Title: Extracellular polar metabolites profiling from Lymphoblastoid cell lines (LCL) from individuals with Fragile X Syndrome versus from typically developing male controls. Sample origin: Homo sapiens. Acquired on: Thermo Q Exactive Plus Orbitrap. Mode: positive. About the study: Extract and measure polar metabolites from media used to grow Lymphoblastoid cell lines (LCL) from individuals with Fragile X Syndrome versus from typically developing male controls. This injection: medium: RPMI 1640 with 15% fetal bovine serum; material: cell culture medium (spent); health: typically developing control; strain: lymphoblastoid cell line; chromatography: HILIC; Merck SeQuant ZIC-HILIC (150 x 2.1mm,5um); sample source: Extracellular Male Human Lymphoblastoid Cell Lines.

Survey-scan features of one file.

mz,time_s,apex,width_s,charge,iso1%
124.039,73,2.5e4,15,-,-
204.223,73,2.5e4,22,-,-
311.305,73,2.4e4,16,-,-
231.206,73,2.4e4,13,-,-
114.104,75,3.7e4,13,-,-
526.476,75,2.8e4,25,-,-
902.813,75,2.7e4,61,-,-
127.073,76,2.9e4,41,-,-
117.960,76,2.9e4,79,-,-
152.107,76,2.9e4,38,-,-
286.237,76,2.3e4,26,-,-
215.154,78,5.0e4,41,-,-
130.155,78,4.4e4,10,-,-
168.175,78,3.3e4,53,-,-
125.090,78,3.2e4,38,-,-
214.143,78,2.7e4,13,-,-
219.174,78,2.5e4,51,-,-
448.362,78,2.5e4,18,-,-
168.065,78,2.2e4,9,-,-
904.828,79,2.9e4,31,-,-
168.138,79,2.7e4,32,-,-
710.516,79,2.5e4,10,-,-
371.162,79,2.4e4,15,-,-
226.180,81,2.6e4,12,-,-
133.086,81,2.4e4,48,-,-
127.061,82,2.9e4,102,-,-
131.126,82,2.3e4,13,-,-
206.154,84,9.9e4,64,-,-
130.164,84,4.0e4,32,-,-
79.022,84,2.8e4,15,-,-
163.086,85,3.0e4,48,-,-
132.166,85,2.7e4,10,-,-
180.067,85,2.7e4,15,-,-
217.104,88,3.1e4,22,-,-
181.097,88,2.8e4,12,-,-
93.041,88,2.6e4,29,-,-
175.131,88,2.3e4,18,-,-
365.206,88,2.3e4,15,-,-
120.102,88,2.1e4,13,-,-
133.105,88,1.9e4,13,-,-
237.196,89,3.0e5,57,1,17
130.155,89,3.2e4,34,-,-
121.040,89,2.8e4,42,-,-
760.218,89,2.7e4,9,-,-
155.047,91,2.9e4,58,-,-
206.067,92,3.3e4,47,-,-
120.056,92,3.1e4,34,-,-
154.134,92,2.8e4,22,-,-
172.975,92,2.3e4,10,-,-
99.100,94,3.1e4,51,-,-
164.143,94,2.5e4,23,-,-
116.053,94,2.1e4,18,-,-
686.200,94,2.0e4,10,-,-
113.104,94,1.9e4,12,-,-
176.143,95,3.4e4,16,-,-
146.081,95,3.2e4,26,-,-
159.168,95,2.9e4,15,-,-
225.123,95,2.8e4,9,-,-
391.283,95,2.3e4,12,-,-
163.123,95,2.2e4,9,-,-
232.119,95,2.0e4,13,-,-
132.149,97,2.7e4,20,-,-
116.962,97,2.3e4,6,-,-
161.165,98,3.4e4,58,-,-
388.253,98,2.9e4,69,-,-
150.991,98,2.9e4,19,-,-
204.124,98,2.6e4,22,-,-
145.108,98,2.3e4,18,-,-
111.075,98,2.3e4,19,-,-
141.983,100,3.1e4,37,-,-
296.045,100,2.2e4,7,-,-
150.027,100,2.1e4,9,-,-
377.228,100,2.0e4,19,-,-
327.300,101,3.8e4,26,-,-
119.090,101,3.2e4,53,-,-
142.142,101,3.0e4,10,-,-
71.069,101,2.8e4,54,-,-
114.104,101,2.6e4,12,-,-
170.100,101,2.3e4,9,-,-
211.107,101,2.0e4,10,-,-
198.185,103,3.3e4,99,-,-
250.051,103,2.9e4,10,-,-
131.081,103,2.7e4,10,-,-
125.038,103,2.5e4,12,-,-
147.065,103,2.4e4,25,-,-
171.157,103,2.2e4,16,-,-
137.025,103,2.2e4,19,-,-
383.217,103,2.2e4,15,-,-
160.983,104,3.2e4,19,-,-
220.119,104,2.6e4,15,-,-
214.180,104,2.6e4,37,-,-
89.073,104,2.5e4,18,-,-
551.550,105,3.2e4,37,-,-
196.064,105,2.5e4,19,-,-
429.278,107,2.9e4,60,-,-
163.123,107,2.3e4,9,-,-
182.190,108,5.1e4,57,-,-
198.017,108,3.4e4,108,-,-
160.097,108,3.1e4,69,-,-
133.076,108,3.0e4,34,-,-
99.067,108,3.0e4,22,-,-
207.124,108,2.8e4,9,-,-
179.118,108,2.7e4,12,-,-
181.097,108,2.7e4,12,-,-
168.138,108,2.2e4,16,-,-
566.302,110,4.9e4,6,-,-
904.828,110,2.7e4,7,-,-
196.108,110,2.4e4,9,-,-
185.184,110,2.3e4,28,-,-
492.323,111,1.9e5,10,-,-
486.345,111,1.6e5,9,1,32
371.351,111,1.4e5,10,-,-
388.378,111,8.2e4,9,-,-
684.448,111,3.4e4,6,-,-
312.362,111,2.6e4,34,-,-
475.296,113,2.0e5,9,1,31
514.376,113,3.7e4,7,-,-
445.330,114,1.5e5,7,-,-
488.325,114,1.1e5,7,-,-
444.298,114,9.6e4,7,-,-
517.387,114,9.3e4,10,-,-
392.373,114,9.2e4,10,-,-
533.382,114,8.8e4,7,-,-
436.399,114,7.8e4,10,-,-
320.315,114,6.6e4,6,-,-
400.272,114,5.9e4,7,-,-
380.336,114,5.3e4,12,-,-
716.529,114,5.2e4,6,-,-
480.425,114,4.3e4,6,-,-
629.299,114,4.0e4,7,-,-
205.108,114,3.4e4,57,-,-
561.414,114,2.7e4,6,-,-
708.511,116,3.9e5,14,1,44
364.341,116,3.7e5,9,1,20
489.356,116,2.6e5,7,1,22
408.367,116,2.4e5,9,1,24
452.394,116,1.3e5,13,1,27
680.479,116,8.5e4,10,1,43
496.420,116,6.3e4,14,-,-
546.436,116,6.3e4,7,-,-
319.284,116,6.3e4,9,-,-
473.361,116,4.9e4,7,-,-
88.079,116,4.8e4,20,-,-
540.446,116,4.2e4,12,-,-
628.194,117,1.3e5,9,1,57
612.159,117,7.9e4,6,1,46
776.231,117,6.0e4,10,-,-
121.029,117,5.6e4,7,-,-
336.310,117,4.8e4,10,-,-
531.405,117,4.6e4,7,-,-
363.310,117,3.1e4,10,-,-
309.159,119,2.6e5,7,1,19
279.159,119,2.3e5,14,1,21
371.101,119,1.9e5,10,1,33
663.452,119,1.7e5,13,1,60
190.050,119,1.4e5,10,-,-
223.063,119,1.3e5,10,-,-
702.212,119,1.2e5,10,1,54
554.175,119,1.0e5,9,1,51
297.082,119,9.8e4,10,-,-
167.034,119,8.6e4,12,-,-
420.331,119,8.1e4,23,-,-
463.130,119,6.1e4,7,-,-
337.200,119,5.5e4,10,-,-
448.363,119,5.3e4,14,-,-
71.086,119,5.0e4,7,-,-
777.232,119,4.9e4,7,-,-
190.071,119,4.7e4,6,-,-
248.059,119,4.3e4,7,-,-
670.271,119,4.0e4,6,-,-
625.214,119,4.0e4,7,-,-
484.189,120,3.4e5,9,1,26
585.270,120,3.2e5,10,1,41
529.248,120,2.7e5,10,1,29
91.054,120,1.8e5,26,-,-
133.101,120,1.6e5,13,-,-
431.384,120,1.4e5,10,-,-
355.070,120,1.4e5,17,-,-
322.077,120,8.7e4,29,-,-
584.262,120,8.3e4,9,-,-
834.599,120,8.1e4,12,-,-
445.120,120,7.8e4,7,-,-
409.179,120,7.1e4,9,-,-
836.614,120,7.0e4,14,-,-
226.180,120,6.9e4,14,-,-
556.344,120,6.4e4,9,-,-
281.051,120,5.4e4,13,-,-
352.041,120,5.4e4,6,-,-
558.378,120,4.2e4,6,-,-
113.133,120,4.1e4,9,-,-
88.079,120,3.6e4,10,-,-
287.149,121,3.9e5,7,-,-
810.599,121,2.3e5,13,1,52
332.070,121,2.1e5,7,-,-
808.583,121,1.3e5,13,1,54
468.389,121,1.1e5,14,-,-
786.599,121,1.1e5,13,1,55
544.326,121,8.7e4,9,-,-
532.290,121,8.1e4,9,-,-
556.441,121,7.9e4,10,-,-
600.467,121,6.9e4,9,-,-
149.096,121,6.6e4,16,-,-
526.410,121,6.4e4,7,-,-
644.493,121,4.6e4,6,-,-
488.358,121,4.4e4,7,-,-
438.379,121,4.0e4,7,-,-
240.232,121,3.6e4,7,-,-
270.279,121,3.3e4,6,-,-
760.584,123,3.5e5,13,1,47
449.348,123,2.6e5,10,1,24
546.342,123,1.5e5,10,1,43
782.568,123,1.4e5,13,1,46
348.201,123,1.3e5,7,-,-
424.363,123,1.2e5,16,-,-
788.615,123,1.2e5,17,1,47
149.060,123,1.1e5,20,-,-
460.269,123,1.1e5,9,-,-
512.415,123,1.1e5,14,-,-
299.139,123,1.1e5,10,-,-
562.337,123,1.0e5,10,-,-
784.584,123,7.6e4,12,-,-
415.210,123,7.5e4,6,-,-
732.550,123,7.5e4,13,-,-
758.568,123,7.2e4,10,-,-
448.327,123,7.2e4,10,-,-
806.568,123,6.5e4,12,-,-
482.405,123,6.5e4,6,-,-
560.322,123,6.4e4,7,-,-
279.232,123,6.0e4,7,-,-
295.226,123,5.6e4,30,-,-
382.294,123,5.5e4,9,-,-
384.310,123,4.9e4,9,-,-
244.190,123,3.9e4,9,-,-
135.080,123,3.6e4,10,-,-
432.238,124,2.1e5,10,1,29
505.411,124,1.8e5,10,1,30
387.180,124,1.4e5,7,-,-
369.351,124,1.2e5,13,-,-
360.310,124,1.0e5,9,-,-
358.295,124,7.9e4,10,-,-
256.263,124,7.9e4,9,-,-
212.118,124,7.3e4,58,-,-
297.242,124,6.4e4,12,-,-
340.284,124,6.4e4,26,-,-
388.342,124,6.3e4,12,-,-
74.099,124,6.1e4,44,-,-
242.248,124,6.0e4,6,-,-
209.153,124,5.7e4,29,-,-
330.263,124,5.1e4,9,-,-
314.269,124,4.5e4,14,-,-
135.117,124,3.9e4,10,-,-
734.568,124,3.8e4,10,-,-
228.232,126,1.6e5,12,-,-
105.070,126,7.9e4,14,-,-
466.299,126,7.4e4,7,-,-
508.311,126,5.2e4,7,-,-
564.196,126,4.7e4,22,-,-
316.284,126,4.4e4,10,-,-
258.242,127,4.2e5,7,-,-
701.558,127,1.3e5,12,1,43
95.086,127,9.7e4,30,-,-
163.075,127,9.6e4,22,-,-
485.266,127,7.0e4,6,-,-
186.185,127,5.9e4,6,-,-
81.070,127,5.8e4,39,-,-
376.233,127,5.4e4,7,-,-
185.201,127,5.4e4,29,-,-
175.148,127,4.4e4,9,-,-
74.099,127,4.1e4,19,-,-
638.214,127,3.2e4,7,-,-
703.574,129,3.4e5,13,1,45
183.078,129,3.3e5,9,-,-
686.201,129,3.2e5,33,-,-
459.250,129,2.5e5,10,-,-
98.984,129,2.1e5,14,-,-
174.131,129,2.1e5,7,-,-
374.363,129,1.2e5,10,-,-
300.217,129,9.7e4,9,-,-
139.135,129,9.5e4,6,-,-
315.134,129,9.1e4,9,-,-
155.047,129,8.5e4,16,-,-
376.305,129,7.4e4,16,-,-
225.196,129,6.2e4,12,-,-
121.101,129,5.9e4,26,-,-
483.250,129,5.9e4,7,-,-
461.265,129,5.8e4,7,-,-
269.211,129,5.5e4,17,-,-
762.218,129,4.6e4,6,-,-
228.196,130,3.9e5,10,-,-
419.255,130,2.3e5,10,1,44
192.138,130,1.8e5,9,-,-
332.279,130,1.6e5,10,-,-
437.266,130,1.1e5,10,-,-
309.227,130,1.1e5,7,-,-
346.331,130,9.6e4,9,-,-
87.044,130,7.9e4,14,-,-
339.289,130,7.5e4,9,-,-
140.011,130,7.2e4,14,-,-
421.271,130,7.2e4,7,-,-
193.159,130,5.7e4,12,-,-
476.277,130,5.6e4,7,-,-
273.253,130,5.6e4,7,-,-
211.180,130,4.7e4,41,-,-
116.053,130,4.1e4,9,-,-
520.508,132,3.1e5,14,1,30
219.122,132,2.2e5,7,-,-
284.206,132,1.9e5,7,-,-
454.292,132,1.3e5,10,-,-
236.149,132,9.8e4,6,-,-
518.493,132,9.5e4,13,-,-
295.211,132,7.0e4,6,-,-
441.239,132,6.4e4,7,-,-
438.269,132,6.3e4,10,-,-
356.264,132,5.3e4,7,-,-
165.138,132,4.9e4,7,-,-
464.282,133,3.8e5,10,1,30
393.239,133,3.4e5,10,1,25
550.386,133,2.3e5,11,1,29
517.330,133,1.7e5,9,-,-
500.304,133,1.7e5,9,-,-
687.201,133,1.6e5,30,-,-
291.116,133,1.5e5,9,-,-
572.371,133,1.5e5,9,-,-
482.293,133,1.3e5,9,-,-
570.355,133,1.1e5,10,-,-
313.273,133,1.0e5,10,-,-
426.269,133,1.0e5,10,-,-
109.101,133,9.4e4,39,-,-
552.402,133,9.2e4,13,-,-
506.359,133,9.1e4,10,-,-
548.370,133,8.8e4,10,-,-
173.165,133,7.1e4,20,-,-
538.422,133,6.5e4,10,-,-
545.361,133,6.4e4,7,-,-
214.180,133,5.7e4,12,-,-
446.295,133,5.5e4,6,-,-
137.096,133,3.8e4,12,-,-
714.262,134,3.8e5,10,1,34
494.141,134,3.6e5,9,-,-
422.173,134,2.9e5,7,-,-
190.126,134,2.5e5,10,-,-
189.069,134,2.3e5,7,-,-
352.132,134,2.3e5,7,-,-
373.061,134,2.2e5,6,-,-
251.185,134,2.2e5,9,-,-
142.032,134,1.5e5,6,-,-
691.185,134,1.4e5,6,-,-
408.195,134,1.4e5,6,-,-
391.223,134,1.2e5,10,-,-
379.069,134,1.2e5,10,-,-
95.040,134,1.2e5,7,-,-
536.370,134,1.2e5,11,-,-
155.010,134,6.9e4,9,-,-
480.344,136,4.6e5,10,1,24
685.202,136,4.4e5,36,-,-
91.054,136,2.5e5,10,-,-
544.337,136,2.0e5,10,-,-
342.248,136,1.7e5,9,-,-
306.191,136,1.7e5,7,-,-
123.081,136,1.6e5,17,-,-
761.219,136,1.3e5,30,1,50
325.221,136,1.3e5,7,-,-
364.232,136,1.1e5,6,-,-
538.386,136,1.1e5,9,-,-
318.190,136,8.9e4,9,-,-
402.269,136,7.9e4,9,-,-
125.000,136,7.7e4,13,-,-
101.060,136,7.1e4,40,-,-
426.357,136,6.9e4,10,-,-
533.339,136,6.8e4,7,-,-
115.075,136,5.9e4,13,-,-
195.138,136,5.8e4,14,-,-
686.230,136,5.6e4,13,-,-
212.212,136,5.5e4,9,-,-
172.112,136,4.5e4,10,-,-
352.232,137,3.8e5,7,-,-
281.195,137,2.3e5,9,-,-
309.142,137,2.0e5,9,-,-
508.376,137,1.9e5,10,1,39
608.383,137,1.8e5,10,-,-
508.339,137,1.7e5,7,-,-
652.409,137,1.4e5,9,-,-
833.240,137,1.4e5,77,-,-
372.258,137,1.0e5,7,-,-
97.065,137,8.5e4,20,-,-
400.341,137,7.0e4,7,-,-
298.222,137,6.2e4,7,-,-
272.106,137,6.0e4,9,-,-
140.107,137,4.2e4,16,-,-
288.253,139,3.5e5,16,-,-
564.358,139,3.3e5,9,1,29
258.242,139,3.0e5,10,-,-
272.258,139,2.6e5,11,-,-
353.047,139,2.5e5,7,-,-
328.232,139,2.1e5,7,-,-
237.169,139,1.9e5,7,-,-
177.102,139,1.8e5,7,-,-
136.076,139,1.4e5,13,-,-
316.265,139,1.4e5,9,-,-
478.328,139,1.0e5,7,-,-
